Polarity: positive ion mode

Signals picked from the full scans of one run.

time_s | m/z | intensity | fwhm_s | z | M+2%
926 | 614.486 | 1.4e2 | 6 | - | -
926 | 509.468 | 1.2e2 | 13 | - | -
926 | 424.359 | 1.0e2 | 13 | - | -
926 | 588.531 | 9.8e1 | 3 | - | -
926 | 499.388 | 7.0e1 | 10 | - | -
926 | 457.351 | 5.4e1 | 8 | - | -
926 | 703.534 | 5.2e1 | 5 | 1 | -
926 | 394.333 | 4.7e1 | 4 | - | -
926 | 273.165 | 4.2e1 | 4 | - | -
926 | 597.604 | 4.0e1 | 7 | - | -
926 | 715.501 | 4.0e1 | 7 | - | -
926 | 440.360 | 1.4e2 | 18 | - | -
926 | 465.406 | 1.1e2 | 6 | - | -
926 | 423.348 | 9.7e1 | 6 | - | -
926 | 540.438 | 9.2e1 | 4 | - | -
926 | 558.488 | 8.9e1 | 9 | - | -
926 | 598.503 | 8.9e1 | 5 | - | -
926 | 582.587 | 8.3e1 | 6 | - | -
926 | 602.555 | 7.6e1 | 3 | - | -
926 | 565.536 | 7.2e1 | 3 | - | -
926 | 467.427 | 6.7e1 | 7 | - | -
926 | 409.346 | 6.6e1 | 4 | - | -
926 | 411.353 | 6.4e1 | 11 | - | -
926 | 655.559 | 4.4e1 | 4 | - | -
926 | 354.284 | 4.0e1 | 3 | - | -
926 | 678.246 | 3.9e1 | 6 | - | -
927 | 507.457 | 1.1e2 | 10 | - | -
927 | 504.445 | 1.0e2 | 33 | - | -
927 | 616.570 | 7.3e1 | 9 | - | -
927 | 603.543 | 6.3e1 | 6 | - | -
927 | 659.516 | 6.0e1 | 10 | - | -
927 | 291.253 | 4.7e1 | 15 | - | -
927 | 714.581 | 3.7e1 | 4 | - | -
927 | 156.994 | 3.6e1 | 9 | - | -
927 | 452.402 | 1.2e2 | 31 | - | -
927 | 571.473 | 1.1e2 | 13 | - | -
927 | 438.379 | 1.0e2 | 17 | - | -
927 | 632.597 | 7.7e1 | 16 | - | -
927 | 470.464 | 7.5e1 | 4 | - | -
927 | 609.592 | 6.7e1 | 5 | - | -
927 | 635.629 | 5.7e1 | 7 | - | -
927 | 671.573 | 4.6e1 | 6 | - | -
927 | 630.463 | 4.6e1 | 7 | - | -
927 | 595.493 | 4.1e1 | 2 | - | -
927 | 575.375 | 3.3e1 | 4 | - | -
927 | 176.953 | 3.1e1 | 5 | - | -
928 | 445.327 | 1.2e2 | 6 | - | -
928 | 606.580 | 1.1e2 | 10 | - | -
928 | 451.383 | 9.7e1 | 5 | - | -
928 | 525.504 | 9.2e1 | 10 | - | -
928 | 453.407 | 8.6e1 | 27 | - | -
928 | 461.376 | 8.6e1 | 5 | - | -
928 | 615.501 | 8.5e1 | 6 | - | -
928 | 419.331 | 7.9e1 | 5 | - | -
928 | 569.464 | 7.1e1 | 4 | - | -
928 | 541.442 | 7.0e1 | 5 | - | -
928 | 640.558 | 5.4e1 | 3 | - | -
928 | 584.614 | 3.4e1 | 5 | - | -
928 | 447.358 | 9.8e1 | 15 | - | -
928 | 478.424 | 8.2e1 | 6 | - | -
928 | 678.669 | 5.9e1 | 3 | - | -
928 | 513.514 | 4.5e1 | 8 | - | -
928 | 444.350 | 3.9e1 | 7 | - | -
929 | 574.514 | 1.1e2 | 4 | - | -
929 | 335.275 | 9.6e1 | 28 | - | -
929 | 490.429 | 8.7e1 | 4 | - | -
929 | 579.561 | 8.0e1 | 8 | - | -
929 | 561.505 | 7.7e1 | 2 | - | -
929 | 630.579 | 7.5e1 | 4 | - | -
929 | 393.317 | 4.1e1 | 11 | - | -
929 | 420.343 | 3.7e1 | 3 | - | -
929 | 591.557 | 6.9e1 | 8 | - | -
929 | 486.393 | 4.3e1 | 9 | - | -
929 | 744.567 | 3.4e1 | 3 | - | -
930 | 506.463 | 1.3e2 | 9 | - | -
930 | 602.550 | 8.3e1 | 6 | - | -
930 | 575.518 | 7.9e1 | 14 | - | -
930 | 429.314 | 5.1e1 | 5 | - | -
930 | 469.356 | 5.0e1 | 5 | - | -
930 | 405.322 | 3.5e1 | 6 | - | -
930 | 402.285 | 3.5e1 | 9 | - | -
930 | 661.638 | 3.1e1 | 7 | - | -
930 | 542.434 | 1.2e2 | 5 | - | -
930 | 531.451 | 1.0e2 | 3 | - | -
930 | 551.525 | 8.4e1 | 7 | - | -
930 | 648.628 | 8.3e1 | 21 | 1 | -
930 | 512.399 | 8.2e1 | 8 | - | -
930 | 443.330 | 7.8e1 | 22 | - | -
930 | 488.400 | 6.7e1 | 4 | - | -
930 | 533.364 | 5.6e1 | 5 | - | -
930 | 385.336 | 3.9e1 | 4 | - | -
931 | 454.389 | 1.4e2 | 6 | - | -
931 | 511.489 | 9.1e1 | 16 | - | -
931 | 419.334 | 8.5e1 | 11 | - | -
931 | 557.460 | 8.0e1 | 16 | - | -
931 | 409.350 | 7.5e1 | 4 | - | -
931 | 716.539 | 5.5e1 | 11 | - | -
931 | 663.473 | 4.6e1 | 3 | - | -
932 | 437.370 | 9.3e1 | 31 | - | -
932 | 544.473 | 9.0e1 | 17 | - | -
932 | 644.608 | 5.7e1 | 7 | - | -
932 | 415.299 | 5.4e1 | 7 | - | -
932 | 633.603 | 4.9e1 | 6 | - | -
932 | 747.557 | 4.9e1 | 3 | - | -
932 | 426.389 | 4.5e1 | 5 | - | -
932 | 663.637 | 4.4e1 | 4 | - | -
932 | 681.541 | 3.4e1 | 5 | - | -
932 | 549.505 | 1.2e2 | 27 | - | -
932 | 573.477 | 1.0e2 | 5 | - | -
932 | 502.415 | 8.1e1 | 13 | - | -
932 | 363.277 | 6.0e1 | 4 | - | -
932 | 486.485 | 3.5e1 | 3 | - | -
932 | 375.270 | 3.4e1 | 15 | - | -
932 | 555.564 | 3.4e1 | 4 | - | -
932 | 217.103 | 3.1e1 | 9 | - | -
933 | 556.454 | 1.2e2 | 21 | - | -
933 | 523.492 | 1.1e2 | 4 | - | -
933 | 547.481 | 1.0e2 | 11 | - | -
933 | 467.418 | 9.4e1 | 4 | - | -
933 | 396.331 | 9.2e1 | 35 | - | -
933 | 702.530 | 9.2e1 | 13 | - | -
933 | 624.630 | 8.7e1 | 10 | - | -
933 | 599.498 | 8.1e1 | 3 | - | -
933 | 457.340 | 7.5e1 | 7 | - | -
933 | 577.526 | 7.3e1 | 4 | - | -
933 | 569.474 | 6.6e1 | 9 | - | -
933 | 577.377 | 4.6e1 | 6 | - | -
933 | 434.358 | 4.3e1 | 7 | - | -
933 | 707.485 | 4.3e1 | 7 | - | -
933 | 652.542 | 3.7e1 | 5 | - | -
933 | 556.447 | 1.2e2 | 4 | - | -
933 | 526.421 | 1.2e2 | 2 | - | -
933 | 526.526 | 1.2e2 | 9 | - | -
933 | 537.509 | 1.2e2 | 7 | - | -
933 | 491.427 | 1.1e2 | 19 | - | -
933 | 622.616 | 1.0e2 | 11 | - | -
933 | 559.477 | 9.5e1 | 4 | - | -
933 | 271.272 | 8.7e1 | 5 | - | -
933 | 401.283 | 8.7e1 | 6 | - | -
933 | 539.529 | 8.5e1 | 11 | - | -
933 | 456.442 | 6.5e1 | 4 | - | -
933 | 351.266 | 6.1e1 | 23 | - | -
933 | 436.380 | 6.1e1 | 3 | - | -
933 | 462.394 | 6.0e1 | 8 | - | -
933 | 609.601 | 5.8e1 | 3 | - | -
933 | 397.338 | 5.8e1 | 3 | - | -
933 | 500.396 | 5.2e1 | 4 | - | -
933 | 653.534 | 4.1e1 | 4 | - | -
933 | 751.514 | 3.7e1 | 5 | - | -
933 | 556.575 | 3.7e1 | 3 | - | -
933 | 102.088 | 3.6e1 | 5 | - | -
933 | 485.486 | 3.4e1 | 3 | - | -
934 | 479.423 | 1.1e2 | 28 | - | -
934 | 634.609 | 1.1e2 | 4 | - | -
934 | 495.455 | 1.1e2 | 16 | - | -
934 | 459.351 | 9.7e1 | 22 | - | -
934 | 447.362 | 9.3e1 | 4 | - | -
934 | 473.371 | 8.8e1 | 9 | - | -
934 | 561.509 | 8.7e1 | 8 | - | -
934 | 443.327 | 7.1e1 | 4 | - | -
934 | 612.538 | 6.2e1 | 5 | - | -
934 | 472.376 | 5.4e1 | 6 | - | -
934 | 500.500 | 4.6e1 | 6 | - | -
934 | 660.490 | 4.3e1 | 15 | - | -
934 | 675.643 | 4.0e1 | 5 | - | -
934 | 420.346 | 3.9e1 | 5 | - | -
934 | 685.543 | 3.9e1 | 4 | - | -
934 | 498.394 | 1.4e2 | 19 | - | -
934 | 588.542 | 9.7e1 | 7 | - | -
934 | 451.381 | 8.9e1 | 2 | - | -
934 | 366.317 | 6.6e1 | 10 | - | -
934 | 700.528 | 4.5e1 | 4 | - | -
934 | 499.509 | 3.8e1 | 7 | - | -
934 | 432.333 | 3.3e1 | 8 | - | -
934 | 322.288 | 3.1e1 | 7 | - | -
935 | 592.571 | 1.3e2 | 23 | - | -
935 | 448.374 | 6.5e1 | 9 | - | -
935 | 407.327 | 5.9e1 | 13 | - | -
935 | 703.547 | 5.2e1 | 8 | - | -
935 | 245.880 | 5.1e1 | 10 | - | -
935 | 673.536 | 4.7e1 | 5 | - | -
935 | 541.545 | 4.3e1 | 7 | - | -
935 | 747.568 | 4.2e1 | 3 | - | -
935 | 667.540 | 3.5e1 | 8 | - | -
935 | 195.121 | 3.2e1 | 7 | - | -
935 | 494.461 | 1.4e2 | 23 | - | -
935 | 505.443 | 1.2e2 | 11 | - | -
935 | 523.481 | 1.2e2 | 4 | - | -
935 | 577.536 | 9.8e1 | 6 | - | -
935 | 503.421 | 9.6e1 | 7 | - | -
935 | 587.520 | 6.9e1 | 6 | - | -
935 | 595.579 | 6.6e1 | 2 | - | -
935 | 607.579 | 6.6e1 | 4 | - | -
935 | 628.500 | 6.5e1 | 5 | - | -
935 | 589.548 | 6.2e1 | 2 | - | -
935 | 380.330 | 5.9e1 | 2 | - | -
935 | 652.664 | 5.6e1 | 5 | - | -
935 | 686.653 | 4.7e1 | 7 | - | -
935 | 426.398 | 4.1e1 | 4 | - | -
935 | 353.288 | 3.7e1 | 6 | - | -
935 | 760.590 | 3.6e1 | 7 | - | -
936 | 518.455 | 1.2e2 | 17 | - | -
936 | 492.444 | 1.1e2 | 33 | - | -
936 | 449.374 | 1.1e2 | 15 | - | -
936 | 453.398 | 1.0e2 | 8 | - | -
936 | 632.600 | 9.5e1 | 16 | 1 | -
936 | 568.572 | 9.1e1 | 14 | 1 | -
936 | 601.515 | 9.1e1 | 6 | - | -
936 | 425.367 | 8.3e1 | 11 | - | -
936 | 396.327 | 8.0e1 | 7 | - | -
936 | 527.538 | 4.5e1 | 12 | - | -
936 | 514.523 | 3.8e1 | 8 | - | -
936 | 361.253 | 3.5e1 | 8 | - | -
936 | 608.595 | 1.2e2 | 10 | - | -
936 | 485.385 | 1.2e2 | 15 | - | -
936 | 622.609 | 1.1e2 | 5 | - | -
936 | 463.392 | 1.1e2 | 16 | - | -
936 | 498.497 | 9.9e1 | 13 | - | -
936 | 584.490 | 9.5e1 | 4 | - | -
936 | 559.485 | 8.8e1 | 18 | - | -
936 | 486.382 | 5.8e1 | 7 | - | -
936 | 460.365 | 5.5e1 | 7 | - | -
936 | 541.536 | 5.1e1 | 6 | - | -
936 | 286.903 | 4.5e1 | 9 | - | -
936 | 669.579 | 4.4e1 | 3 | - | -
936 | 442.428 | 4.2e1 | 16 | - | -
936 | 575.395 | 3.8e1 | 3 | - | -
936 | 678.258 | 3.5e1 | 9 | - | -
937 | 508.479 | 1.5e2 | 5 | - | -
937 | 445.328 | 1.2e2 | 7 | - | -
937 | 702.539 | 9.7e1 | 10 | - | -
937 | 598.512 | 9.3e1 | 4 | - | -
937 | 541.442 | 7.8e1 | 6 | - | -
937 | 678.668 | 5.4e1 | 5 | - | -
937 | 625.647 | 4.6e1 | 5 | - | -
937 | 686.540 | 3.8e1 | 5 | - | -
937 | 368.307 | 3.7e1 | 6 | - | -
937 | 795.536 | 3.2e1 | 4 | - | -
937 | 495.461 | 1.2e2 | 3 | - | -
937 | 505.436 | 1.1e2 | 6 | - | -
937 | 466.412 | 1.1e2 | 12 | - | -
937 | 493.443 | 1.1e2 | 26 | - | -
937 | 243.881 | 9.9e1 | 15 | - | -
937 | 547.489 | 9.5e1 | 4 | - | -
937 | 579.550 | 9.5e1 | 9 | - | -
937 | 366.313 | 7.6e1 | 9 | - | -
937 | 450.393 | 7.0e1 | 5 | - | -
937 | 657.570 | 6.5e1 | 5 | - | -
937 | 690.671 | 5.4e1 | 7 | - | -
937 | 483.365 | 4.6e1 | 4 | - | -
937 | 500.510 | 4.2e1 | 3 | - | -
937 | 472.474 | 3.3e1 | 7 | - | -
938 | 438.386 | 1.1e2 | 7 | - | -
938 | 489.398 | 1.1e2 | 5 | - | -
938 | 595.592 | 6.5e1 | 3 | - | -
938 | 500.403 | 4.9e1 | 5 | - | -
938 | 434.352 | 4.4e1 | 4 | - | -
938 | 353.276 | 3.9e1 | 3 | - | -
938 | 402.292 | 3.4e1 | 2 | - | -
938 | 217.104 | 3.1e1 | 4 | - | -
938 | 421.344 | 1.1e2 | 35 | - | -
938 | 481.440 | 1.0e2 | 26 | - | -
938 | 551.515 | 1.0e2 | 5 | - | -
938 | 746.564 | 7.2e1 | 11 | 1 | -
938 | 605.570 | 6.6e1 | 6 | - | -
938 | 456.443 | 5.7e1 | 6 | - | -
938 | 351.267 | 5.6e1 | 6 | - | -
938 | 413.375 | 4.9e1 | 8 | - | -
938 | 663.462 | 4.6e1 | 3 | - | -
939 | 454.379 | 1.3e2 | 6 | - | -
939 | 506.463 | 1.3e2 | 9 | - | -
939 | 571.476 | 1.1e2 | 4 | - | -
939 | 559.474 | 1.1e2 | 3 | - | -
939 | 517.435 | 1.1e2 | 18 | - | -
939 | 543.440 | 8.8e1 | 6 | - | -
939 | 450.386 | 7.7e1 | 8 | - | -
939 | 425.371 | 7.7e1 | 3 | - | -
939 | 491.417 | 1.2e2 | 4 | - | -
939 | 498.491 | 1.0e2 | 9 | - | -
939 | 530.443 | 8.9e1 | 3 | - | -
939 | 516.429 | 8.2e1 | 3 | - | -
939 | 476.400 | 7.3e1 | 6 | - | -
939 | 511.386 | 5.7e1 | 4 | - | -
939 | 391.286 | 5.5e1 | 7 | - | -
939 | 790.589 | 5.2e1 | 4 | 1 | -
939 | 513.513 | 4.3e1 | 7 | - | -
940 | 485.378 | 1.3e2 | 4 | - | -
940 | 435.359 | 1.2e2 | 20 | - | -
940 | 470.461 | 7.8e1 | 21 | - | -
940 | 616.456 | 7.0e1 | 13 | - | -
940 | 610.621 | 6.8e1 | 6 | - | -
940 | 666.676 | 6.3e1 | 8 | - | -
940 | 652.649 | 5.9e1 | 3 | - | -
940 | 635.616 | 5.7e1 | 5 | - | -
940 | 514.418 | 5.2e1 | 12 | - | -
940 | 597.609 | 4.5e1 | 6 | - | -
940 | 286.910 | 3.8e1 | 5 | - | -
940 | 533.469 | 1.2e2 | 21 | - | -
940 | 531.443 | 1.2e2 | 4 | - | -
940 | 598.495 | 9.7e1 | 4 | - | -
940 | 498.388 | 9.6e1 | 5 | - | -
940 | 636.625 | 9.1e1 | 7 | - | -
940 | 504.443 | 8.7e1 | 4 | - | -
940 | 357.257 | 7.5e1 | 28 | - | -
940 | 638.647 | 6.3e1 | 4 | - | -
940 | 609.598 | 6.2e1 | 4 | - | -
940 | 664.673 | 5.8e1 | 6 | - | -
940 | 581.470 | 5.1e1 | 4 | - | -
940 | 665.656 | 4.2e1 | 3 | - | -
940 | 730.701 | 3.4e1 | 5 | - | -
941 | 646.602 | 1.0e2 | 6 | - | -
941 | 610.612 | 9.7e1 | 15 | - | -
941 | 516.438 | 9.6e1 | 6 | - | -
941 | 553.540 | 9.5e1 | 16 | - | -
941 | 581.575 | 5.9e1 | 6 | - | -
941 | 446.345 | 5.6e1 | 11 | - | -
941 | 273.164 | 5.3e1 | 15 | - | -
941 | 313.237 | 4.8e1 | 9 | - | -
941 | 393.306 | 4.3e1 | 4 | - | -
941 | 680.699 | 3.9e1 | 5 | - | -
941 | 669.561 | 3.9e1 | 5 | - | -
941 | 566.548 | 1.5e2 | 16 | - | -
941 | 440.357 | 1.4e2 | 11 | - | -
941 | 532.474 | 1.3e2 | 26 | - | -
941 | 546.493 | 1.3e2 | 12 | - | -
941 | 676.663 | 6.5e1 | 7 | - | -
941 | 647.595 | 6.4e1 | 5 | - | -
941 | 474.383 | 6.0e1 | 3 | - | -
941 | 704.534 | 5.3e1 | 4 | - | -
941 | 567.453 | 5.2e1 | 4 | - | -
941 | 499.498 | 4.0e1 | 5 | - | -
941 | 485.489 | 3.5e1 | 4 | - | -
942 | 477.405 | 1.2e2 | 13 | - | -
942 | 648.635 | 9.0e1 | 3 | - | -
942 | 541.443 | 7.5e1 | 4 | - | -
942 | 322.293 | 3.3e1 | 6 | - | -
942 | 338.338 | 1.4e2 | 8 | - | -
942 | 622.610 | 1.2e2 | 5 | - | -
942 | 437.370 | 1.0e2 | 11 | - | -
942 | 551.526 | 9.3e1 | 5 | - | -
942 | 411.355 | 9.2e1 | 21 | - | -
942 | 648.623 | 8.8e1 | 7 | - | -
942 | 484.480 | 8.8e1 | 25 | - | -
942 | 688.518 | 4.2e1 | 15 | - | -
942 | 678.680 | 4.2e1 | 4 | - | -
942 | 103.958 | 3.6e1 | 4 | - | -
942 | 352.293 | 3.5e1 | 3 | - | -
943 | 580.568 | 1.4e2 | 20 | - | -
943 | 584.496 | 1.2e2 | 10 | - | -
943 | 396.334 | 9.8e1 | 3 | - | -
943 | 452.394 | 9.7e1 | 3 | - | -
943 | 457.349 | 6.8e1 | 8 | - | -
943 | 541.547 | 6.4e1 | 15 | - | -
943 | 553.425 | 5.2e1 | 4 | - | -
943 | 686.638 | 5.0e1 | 4 | - | -
943 | 417.308 | 4.5e1 | 4 | - | -
943 | 442.435 | 4.4e1 | 4 | - | -
943 | 663.653 | 4.0e1 | 10 | - | -
943 | 611.622 | 4.0e1 | 6 | - | -
943 | 519.455 | 1.2e2 | 17 | - | -
943 | 451.381 | 1.2e2 | 6 | - | -
943 | 526.529 | 1.1e2 | 9 | - | -
943 | 492.434 | 1.1e2 | 10 | - | -
943 | 565.539 | 9.4e1 | 13 | - | -
943 | 561.502 | 9.1e1 | 3 | - | -
943 | 568.570 | 9.0e1 | 7 | 1 | -
943 | 637.629 | 7.3e1 | 12 | - | -
943 | 595.591 | 6.5e1 | 5 | - | -
943 | 384.343 | 5.7e1 | 10 | - | -
943 | 669.291 | 5.5e1 | 7 | - | -
943 | 669.578 | 5.4e1 | 3 | - | -
943 | 394.339 | 5.1e1 | 6 | - | -
943 | 413.362 | 5.1e1 | 4 | - | -
943 | 611.495 | 4.7e1 | 4 | - | -
943 | 597.621 | 4.3e1 | 3 | - | -
943 | 675.490 | 4.1e1 | 5 | - | -
944 | 560.503 | 1.2e2 | 4 | - | -
944 | 620.598 | 1.2e2 | 6 | - | -
944 | 575.516 | 8.9e1 | 5 | - | -
944 | 460.367 | 5.5e1 | 4 | - | -
944 | 142.989 | 4.9e1 | 18 | - | -
944 | 577.387 | 4.8e1 | 8 | - | -
944 | 375.266 | 4.6e1 | 10 | - | -
944 | 444.334 | 4.3e1 | 3 | - | -
944 | 406.332 | 3.5e1 | 6 | - | -
944 | 495.453 | 1.1e2 | 13 | - | -
944 | 504.434 | 1.1e2 | 29 | - | -
944 | 624.622 | 9.8e1 | 5 | - | -
944 | 557.456 | 9.3e1 | 5 | - | -
944 | 579.559 | 8.4e1 | 9 | - | -
944 | 462.387 | 7.3e1 | 9 | - | -
944 | 746.554 | 6.8e1 | 8 | - | -
944 | 145.955 | 4.7e1 | 19 | - | -
944 | 716.535 | 4.5e1 | 5 | - | -
944 | 165.992 | 3.7e1 | 4 | - | -
944 | 432.346 | 3.6e1 | 6 | - | -
945 | 526.519 | 1.1e2 | 5 | - | -
945 | 501.404 | 1.0e2 | 15 | - | -
945 | 499.387 | 9.0e1 | 7 | - | -
945 | 467.424 | 8.8e1 | 4 | - | -
